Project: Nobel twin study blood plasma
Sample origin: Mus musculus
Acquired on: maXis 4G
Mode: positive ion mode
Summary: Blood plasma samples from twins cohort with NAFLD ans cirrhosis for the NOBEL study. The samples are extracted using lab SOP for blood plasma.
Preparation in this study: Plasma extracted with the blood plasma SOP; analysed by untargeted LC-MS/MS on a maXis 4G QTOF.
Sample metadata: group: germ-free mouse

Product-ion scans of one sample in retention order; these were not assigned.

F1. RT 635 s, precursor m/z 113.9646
Vs (above 70% of base peak): 113.9634 | S (30-70%): 81.9961,90.0008,91.0034,99.0081,100.0062,108.0124 | M (10-30%): 90.9486,101.0036,109.0055

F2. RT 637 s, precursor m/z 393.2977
Vs (above 70% of base peak): 393.2970 | M (10-30%): 149.0218,207.0491,230.8176,275.0929,307.0275,335.9092,353.2755 | W (below 10%): 81.0721,136.9335,149.1100,154.9990,172.9876,204.1361,223.1246,232.9331,234.9364,267.9405,292.0832,311.1517,321.8114,335.1787,345.1683,347.3557,350.2883,373.0720,375.1766,391.1888

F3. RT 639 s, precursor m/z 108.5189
Vs (above 70% of base peak): 87.0053 | S (30-70%): 86.0083,96.0100,98.0141 | M (10-30%): 77.0031,78.0004,80.9345,82.9989,90.9497,95.0162 | W (below 10%): 95.0396,97.0240

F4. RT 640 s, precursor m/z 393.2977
Vs (above 70% of base peak): 393.2973 | M (10-30%): 80.9501,115.9684,169.0303,184.0779,189.0034,202.0533,333.9346,353.2845,363.2275 | W (below 10%): 105.0726,113.0594,147.0846,192.0733,210.8601,255.1163,259.1716,267.0931,292.8946,307.0726,312.0704,329.1809,343.1858,351.0073,353.3224,365.2333,368.2822,375.2928

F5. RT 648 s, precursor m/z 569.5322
Vs (above 70% of base peak): 569.5329 | W (below 10%): 77.0071,79.0225,81.0704,89.0446,97.1055,113.0796,117.0401,181.0833,206.0489,239.2422,279.2530,283.1172,295.2790,313.1756,313.2960,317.2513,318.2543,323.1417,329.3454,331.3022,340.2673,439.2961,551.5244,552.5142,553.5012,566.3513,567.2468

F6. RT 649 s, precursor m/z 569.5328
Vs (above 70% of base peak): 569.5316 | W (below 10%): 75.0270,77.0061,83.0859,85.1062,95.0872,113.0759,123.0417,123.1194,131.0898,145.1016,173.0135,209.0795,214.0327,239.2514,255.9996,256.9819,271.2648,299.2401,313.3037,317.2497,331.2615,347.1849,551.5570,565.4276,567.2638,567.3419,567.4264

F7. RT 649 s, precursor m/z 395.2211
Vs (above 70% of base peak): 393.2997 | S (30-70%): 347.1869,367.1986 | M (10-30%): 173.0099,174.9899,176.9901,185.0153,203.0216,325.1504,329.1911,331.1767,349.1878,353.2831,393.1524,393.1913 | W (below 10%): 167.0378,171.0083,189.0048,191.0682,191.1836,210.0821,215.0546,267.1236,312.1725,338.3614,342.2741,355.2931,370.2058

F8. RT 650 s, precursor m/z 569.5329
Vs (above 70% of base peak): 569.5326 | M (10-30%): 551.5300 | W (below 10%): 81.0780,87.0480,100.0619,112.0667,127.0917,139.0091,147.0835,147.1064,165.0230,166.0624,173.0096,185.0100,217.1183,259.0310,271.1144,273.0628,288.8292,295.1548,316.8079,329.1894,373.3108,420.3107,420.7603,508.3439,566.3345,567.3333

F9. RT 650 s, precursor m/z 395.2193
Vs (above 70% of base peak): 393.2994 | M (10-30%): 187.0327,331.1868,347.1925,349.1911,367.2021,370.2079 | W (below 10%): 80.9489,80.9578,81.0314,100.0837,118.9374,125.0018,158.9992,175.0081,189.0013,213.0459,247.0547,254.1025,272.8950,310.0484,313.1597,336.2651,338.8559,347.9818,353.2878,354.2151,369.1954

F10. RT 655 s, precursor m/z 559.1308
Vs (above 70% of base peak): 559.1313 | W (below 10%): 82.9459,157.0886,197.0786,206.1290,209.8888,214.8797,225.0754,229.0428,240.8857,278.8943,279.8960,300.0712,301.0550,327.1422,358.0651,369.1596,373.1084,393.7617,397.7081,405.2119,422.2957,500.6937,501.2297,518.6580,532.9818,549.2913,557.2873

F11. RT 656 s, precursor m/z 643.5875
Vs (above 70% of base peak): 643.5840 | M (10-30%): 121.0196,122.0175,137.0101,153.0041,153.9948,155.0193,157.0144,171.0118,193.0930,248.0073,264.2703,267.1295,303.2267,321.0531,321.1615,357.2254,366.1301,369.2138,389.2625,391.3095,430.0138,439.2059,471.1601,487.7755,496.9891,594.3236,622.8303

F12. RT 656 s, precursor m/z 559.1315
Vs (above 70% of base peak): 559.1330 | W (below 10%): 121.0632,125.0600,192.0043,207.0406,224.0631,225.0649,226.0461,239.0507,249.1559,251.0992,268.9998,281.0596,283.1461,285.0298,293.1397,295.1312,357.0729,371.1070,372.1108,373.1026,374.1028,393.2464,396.2918,411.3088,421.3983,421.4848,532.0676

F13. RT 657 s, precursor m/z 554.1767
Vs (above 70% of base peak): 371.0977 | S (30-70%): 223.0584,355.0704,372.1017 | M (10-30%): 80.9484,117.9593,123.0416,207.0307,225.0450,265.0163,268.0014,281.0528,285.0107,297.0910,299.0653,300.0580,351.1388,356.0764,357.0704,373.1062,530.9960,536.9976,550.6289,551.6285 | W (below 10%): 208.0310,268.9739,285.1949,290.0653

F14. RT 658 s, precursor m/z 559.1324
Vs (above 70% of base peak): 559.1268 | M (10-30%): 140.0722,357.0736 | W (below 10%): 111.0750,133.9792,194.9950,209.0393,217.8506,223.0691,225.0430,251.1243,259.0729,281.1377,286.0191,302.0606,304.8088,322.2077,326.1606,345.1609,366.2245,408.2033,417.7466,449.1116,513.0629,556.2834,557.2094,557.2729,557.4052

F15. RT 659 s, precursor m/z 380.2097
Vs (above 70% of base peak): 357.1971 | S (30-70%): 170.9955,174.9896,199.0310,339.1837,355.1906,359.1876 | M (10-30%): 122.9771,123.0444,130.9988,152.9989,167.0342,179.0458,181.0560,185.0061,186.0168,189.0129,191.0041,213.0216,227.0956,239.0589,241.0740,251.1372,257.0722,337.1610,340.1876,341.1819,358.2007

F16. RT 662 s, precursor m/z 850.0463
Vs (above 70% of base peak): 807.9946 | S (30-70%): 808.9947 | M (10-30%): 184.0714,319.9353 | W (below 10%): 123.0425,175.9780,181.0886,198.0569,221.1445,227.9290,245.9359,266.9258,293.0978,299.9242,315.2915,353.1942,451.9334,515.4320,523.9749,563.9690,600.9175,637.9009,646.5179,675.9846,712.1060,714.0480,813.3341,838.5737

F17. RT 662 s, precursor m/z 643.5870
Vs (above 70% of base peak): 643.5858 | S (30-70%): 121.0153 | M (10-30%): 95.0877,102.0989,137.0097,139.0141,143.0457,178.9836,205.0842,235.1272,301.0577,327.1440,328.1304,339.0996,368.2124,370.1093,374.1511,421.3262,583.3979,585.3224,623.0631,623.4855 | W (below 10%): 206.0149,211.1328,291.9458,467.0785,533.4001,587.1356

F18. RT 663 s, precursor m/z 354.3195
Vs (above 70% of base peak): 331.3047 | S (30-70%): 313.2937,354.3187 | M (10-30%): 77.0064,99.0648,117.0746,147.0842,314.2970,332.3062,349.3128 | W (below 10%): 75.0261,79.0054,79.0224,89.0431,93.0390,95.0149,97.1042,111.1192,113.0802,121.0671,129.0714,131.0874,135.9277,145.1045,149.1021,167.1308,295.2797,333.2990

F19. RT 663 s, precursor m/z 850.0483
Vs (above 70% of base peak): 807.9990 | S (30-70%): 184.0750 | M (10-30%): 125.0019,246.9175,445.1285,543.9569,655.9685,809.0015,850.0528 | W (below 10%): 120.0593,209.9328,232.9243,233.9868,236.9605,267.0093,288.0102,346.1346,369.0261,370.9827,411.9411,440.0167,536.9273,543.4893,563.9731,601.7740,605.0348,628.5252,675.9760

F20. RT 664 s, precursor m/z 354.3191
Vs (above 70% of base peak): 331.3032 | S (30-70%): 354.3202 | M (10-30%): 313.2941,332.3065,349.3174 | W (below 10%): 75.0269,77.0085,95.0163,99.0655,101.0412,103.0582,111.1184,113.0783,117.0729,129.0743,131.0904,141.1126,145.1051,147.0848,149.1022,167.1876,197.0740,224.1020,295.2707,312.2881,333.3036

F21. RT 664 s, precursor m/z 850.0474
Vs (above 70% of base peak): 808.0010 | M (10-30%): 184.0728,809.0095,810.0073 | W (below 10%): 109.0654,161.0185,165.9446,167.0113,183.9553,206.9944,222.1820,249.8999,256.9708,314.9932,323.1435,349.2059,431.9536,493.9864,523.9162,530.9329,531.3037,563.9667,636.3632,647.3130,655.9739,675.9902,680.9703,695.9766

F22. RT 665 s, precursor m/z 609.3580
Vs (above 70% of base peak): 609.3551 | M (10-30%): 184.0726,309.1353,606.4520,607.4496 | W (below 10%): 97.0607,105.1136,111.0439,123.0453,125.0023,159.0813,167.0145,190.0128,197.0825,259.1676,263.0949,271.1517,281.1940,296.9514,319.1119,323.1491,332.1495,371.1092,381.3083,424.3917,455.1580,537.2679,607.3109

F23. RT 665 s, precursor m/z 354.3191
Vs (above 70% of base peak): 331.3029 | S (30-70%): 354.3208 | M (10-30%): 75.0285,101.0427,113.0791,313.2945,332.3059,349.3157 | W (below 10%): 77.0062,86.0973,95.0199,99.0635,117.0727,121.0643,129.0755,131.0913,139.1480,145.1019,147.0873,149.0967,175.1485,184.0743,295.2831,314.2990,333.3068

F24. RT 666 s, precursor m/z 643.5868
Vs (above 70% of base peak): 643.5892 | S (30-70%): 121.0094,153.0031,181.0850 | M (10-30%): 136.9338,137.0932,139.1109,155.0189,156.0235,158.9704,171.0167,173.0129,176.9469,178.8592,228.9035,241.0810,245.9195,261.8868,273.0981,285.1396,293.0983,309.2164,386.3219,451.2668,469.9886,485.7556,487.2515,602.4320

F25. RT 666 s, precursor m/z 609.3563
Vs (above 70% of base peak): 609.3618 | M (10-30%): 123.0814,137.0618,607.3051,607.4469 | W (below 10%): 133.1076,139.0730,152.1168,184.0702,184.9544,204.9800,207.0439,221.1384,225.0406,227.0217,235.1306,269.1470,327.8744,342.9852,345.1542,347.1492,390.1504,418.9936,459.2186,510.1251,519.4391,556.2191,594.0528

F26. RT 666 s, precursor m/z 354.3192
Vs (above 70% of base peak): 331.3035 | S (30-70%): 332.3065,354.3199 | M (10-30%): 77.0068,99.0653,117.0772,127.0950,131.0904,264.2677,313.2883,349.3127 | W (below 10%): 78.0112,79.0198,87.0308,99.1154,121.8697,132.0902,137.1331,145.1050,147.0872,166.1668,179.0729,193.0915,230.1370,267.2479,315.2938,333.3156,350.3235

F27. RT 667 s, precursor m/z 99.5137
Vs (above 70% of base peak): 97.0119 | M (10-30%): 79.0004,87.0070,88.0065,98.0130 | W (below 10%): 79.9942,83.9655,88.0878,89.0038

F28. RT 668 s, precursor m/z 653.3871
Vs (above 70% of base peak): 653.3841 | M (10-30%): 184.0739 | W (below 10%): 115.1124,124.0508,140.0718,149.0297,157.0299,157.0826,177.0896,186.0822,193.1318,199.1365,207.1101,243.0839,251.1306,254.9883,273.0477,292.2930,306.9962,323.1497,332.2234,346.1451,391.3060,507.9532,592.2586,628.1130,639.5870,641.1381

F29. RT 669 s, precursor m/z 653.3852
Vs (above 70% of base peak): 653.3899 | M (10-30%): 343.1309 | W (below 10%): 80.9501,99.0447,123.0395,143.9592,149.0583,163.1067,184.0726,199.0558,223.0939,229.0054,244.1370,253.1467,291.1349,309.6669,321.2421,335.8194,345.1546,352.8934,379.2287,435.7511,438.1823,475.1580,510.0230,528.3015,593.2638,651.4117

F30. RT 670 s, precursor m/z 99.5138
Vs (above 70% of base peak): 97.0102 | S (30-70%): 88.0065,98.0083 | M (10-30%): 78.0015,79.0007,83.9993,89.0059,96.0102 | W (below 10%): 79.9995

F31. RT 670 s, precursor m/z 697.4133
Vs (above 70% of base peak): 697.4103 | S (30-70%): 184.0734 | M (10-30%): 109.1034,123.0484,144.0798,165.0939,227.0937,228.0940,311.0916,317.2092,318.0172,325.1227,327.1381,327.2108,335.1707,356.8386,375.1916,395.1674,411.2482,415.2004,437.1854,439.2004,449.2118,462.1422,465.2755,522.8690,531.9182,651.4159

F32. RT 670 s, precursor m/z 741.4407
Vs (above 70% of base peak): 741.4335 | M (10-30%): 83.0866,109.0659,113.0640,115.0749,163.0122,178.0051,184.0768,223.8792,251.1257,262.8402,264.2664,289.0387,367.1965,403.1480,419.3833,423.1714,429.0846,497.3828,574.6373,739.5125 | W (below 10%): 143.0000,194.9873,214.1052,276.7667,329.1664,489.8061,519.1564

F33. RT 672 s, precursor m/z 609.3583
Vs (above 70% of base peak): 609.3607 | M (10-30%): 423.2007,606.4581 | W (below 10%): 80.9491,104.1105,120.9911,155.0345,183.1019,185.0262,185.8875,195.0667,205.0813,207.0900,209.9605,214.9405,239.1429,255.1191,278.2239,311.1865,358.0615,395.2016,417.2175,446.2528,464.2327,498.5502,510.2450,567.2992,578.2692

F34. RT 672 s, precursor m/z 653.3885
Vs (above 70% of base peak): 653.3920 | M (10-30%): 117.0694,124.0915,137.0341,142.0506,151.0380,175.1365,228.0943,253.1467,313.1564,316.2705,339.1728,395.2193,409.1981,535.1501,589.2177,625.4943 | W (below 10%): 101.0642,103.0792,184.0801,287.9784,295.1288,312.0185,340.1300,397.2482,473.3496,585.5184,591.3450

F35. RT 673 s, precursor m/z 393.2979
Vs (above 70% of base peak): 393.3006 | M (10-30%): 359.7921 | W (below 10%): 101.0622,111.0452,124.9998,131.0892,137.1324,138.9956,143.0122,152.9559,179.0943,187.0346,200.0117,200.1568,212.1512,221.1539,238.1235,251.1261,281.1813,283.8056,289.0630,337.2115,353.2920,354.3125,361.3086,368.2576,368.2844,377.3319

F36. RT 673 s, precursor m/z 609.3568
Vs (above 70% of base peak): 609.3574 | M (10-30%): 104.1044,123.0443,135.0410,162.0973,171.1155,184.0708,228.1012,266.8992,305.2458,311.1480,321.8804,327.2497,328.1813,355.0717,373.1268,532.6270,549.7607,551.2857,559.8766,607.3088,607.4557 | W (below 10%): 176.9941,221.0429,301.0569,331.2643,534.3002,606.4365

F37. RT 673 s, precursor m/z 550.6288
Vs (above 70% of base peak): 550.6253 | M (10-30%): 254.9848,526.9844,536.9971,547.4492 | W (below 10%): 83.0831,95.0141,96.9227,137.9653,139.1110,182.9992,234.8742,253.1010,268.9768,296.1341,296.9415,297.0379,297.0941,394.4658,452.9466,466.8919,470.7417,497.4474,528.5020,529.4955,529.9874,530.9796,539.5137

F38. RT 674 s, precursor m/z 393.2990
Vs (above 70% of base peak): 393.2979 | M (10-30%): 80.9476,86.0971,114.1412,131.0608,149.0253,212.8221,235.1430,256.8199,350.2620,350.7880,359.2818,360.2815,362.7072,370.7985,391.1357 | W (below 10%): 177.0930,221.1534,225.1365,249.1389,255.0221,264.2713,315.9966,332.2666,347.9760,348.9965,349.1882,374.8757

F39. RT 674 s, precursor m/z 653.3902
Vs (above 70% of base peak): 653.3832 | M (10-30%): 607.3472,632.6365,650.4411 | W (below 10%): 95.0786,112.0475,123.0822,155.0660,155.1823,170.0577,192.8726,200.8494,209.1134,254.0360,262.1939,271.1505,277.1434,292.0757,301.0456,311.1439,332.8404,372.2087,390.8162,432.2384,437.1885,503.3741,569.4893,584.6722

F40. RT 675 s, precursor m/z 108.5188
Vs (above 70% of base peak): 98.0153 | S (30-70%): 95.0129,96.0086 | M (10-30%): 97.0117

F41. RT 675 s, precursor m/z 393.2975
Vs (above 70% of base peak): 393.2995 | M (10-30%): 141.0923,212.1511,223.0860,322.2118,353.2850,379.3067 | W (below 10%): 101.0604,123.0409,174.8880,177.0197,182.9493,184.0735,203.1089,211.0078,220.8671,221.9391,248.0942,251.2460,265.2783,296.9204,305.1530,308.1618,315.8878,344.7932,359.2835,387.9216,391.2394

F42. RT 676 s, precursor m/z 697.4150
Vs (above 70% of base peak): 697.4144 | M (10-30%): 184.0738 | W (below 10%): 123.0423,165.0570,175.0314,181.0849,194.0937,211.9993,228.9764,270.9554,281.0512,311.9967,312.2995,323.1497,339.8539,341.0360,342.7947,353.1911,373.1748,373.2361,381.1772,383.3528,420.1948,437.1876,474.7557,513.4033,529.3953,668.3862

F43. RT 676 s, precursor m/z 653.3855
Vs (above 70% of base peak): 653.3873 | M (10-30%): 291.0908,337.1073,523.2314 | W (below 10%): 143.1064,181.0915,184.0739,190.9804,205.1615,227.0947,245.8271,251.0901,265.1231,338.8777,350.9908,377.2285,391.2401,427.0218,434.2906,455.2675,469.1542,487.3799,495.0726,540.8214,551.4135,607.3843,651.3292,651.5894

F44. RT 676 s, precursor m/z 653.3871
Vs (above 70% of base peak): 653.3811 | M (10-30%): 499.2505 | W (below 10%): 151.0741,155.0316,186.9940,209.0729,221.1174,225.0759,252.9870,271.9082,279.1272,284.1108,295.1274,309.1651,312.1150,323.1472,353.2860,361.1909,362.1212,376.3085,397.8426,425.2055,448.7630,577.3174,614.5298,628.9434,636.4258,651.3159

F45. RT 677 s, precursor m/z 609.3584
Vs (above 70% of base peak): 609.3504 | M (10-30%): 235.7942,240.8736,427.2702,431.0795 | W (below 10%): 99.0841,124.0563,136.9663,165.0984,183.0663,204.8981,206.0530,223.0661,230.0792,251.1007,267.1272,271.1461,285.2598,296.1013,302.2184,325.1687,341.0160,405.0466,420.3618,460.0584,472.8192,587.3067,606.3746

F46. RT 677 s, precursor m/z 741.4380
Vs (above 70% of base peak): 741.4415 | M (10-30%): 97.0280,127.0641,168.9835,184.0742,264.2716,360.0225,379.2207,600.5066,602.5240 | W (below 10%): 97.1044,154.0061,196.1792,204.0878,205.8792,209.0800,231.0152,237.1431,255.0643,305.2158,370.8348,435.1733,448.8661,505.3794,577.8034,669.3475,685.5384,739.4138

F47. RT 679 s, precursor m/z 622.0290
Vs (above 70% of base peak): 622.0301 | M (10-30%): 540.0092 | W (below 10%): 155.1077,182.9715,204.9743,227.9235,229.9217,231.9138,243.9404,245.9374,246.9213,248.9142,248.9794,267.9489,270.9157,274.9315,289.9444,290.9281,311.9521,351.9611,393.9753,413.9794,455.9903,477.9882,494.0110,541.0013,558.0175,619.3962

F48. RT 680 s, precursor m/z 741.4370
Vs (above 70% of base peak): 741.4383 | M (10-30%): 149.0471,184.0719,186.0780,186.1401,239.0759,309.1657,577.3935,738.5091,739.4958 | W (below 10%): 127.0368,132.9930,133.1028,180.1384,222.9782,258.8188,278.2309,281.0370,293.0266,307.1363,357.1692,451.1931,486.7653,599.5048,602.5198,657.9606,676.9308,697.0643

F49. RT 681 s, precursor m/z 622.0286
Vs (above 70% of base peak): 622.0301 | M (10-30%): 540.0077 | W (below 10%): 204.9717,212.9167,228.9123,229.9210,232.9215,243.9396,247.9315,248.9160,266.9304,269.9425,274.9312,287.9449,288.9273,289.9455,290.9287,329.9567,331.9522,353.9597,391.9781,393.9718,411.9924,413.9774,455.9861,457.9895,475.9973,477.9875

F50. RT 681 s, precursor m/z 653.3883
Vs (above 70% of base peak): 653.3896 | M (10-30%): 113.1007,209.0834,317.1140,349.2658,582.3017,651.3972 | W (below 10%): 147.0208,165.0526,177.0994,199.0598,203.1095,227.0958,233.0165,235.1373,272.1042,293.1410,320.9736,357.1534,367.1714,391.9428,405.1829,430.1464,455.0873,556.0040,596.7389,650.4227,651.3340

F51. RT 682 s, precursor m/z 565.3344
Vs (above 70% of base peak): 565.3303 | M (10-30%): 99.0431,109.0638,204.1461,310.3174,507.2538 | W (below 10%): 97.0693,122.0337,165.0526,175.0365,183.1357,253.9842,264.2632,267.9939,292.1629,317.9120,321.1604,349.2483,352.1889,367.0313,403.1916,406.2294,462.7957,544.4378,548.6592,552.3619,562.3862,563.2507
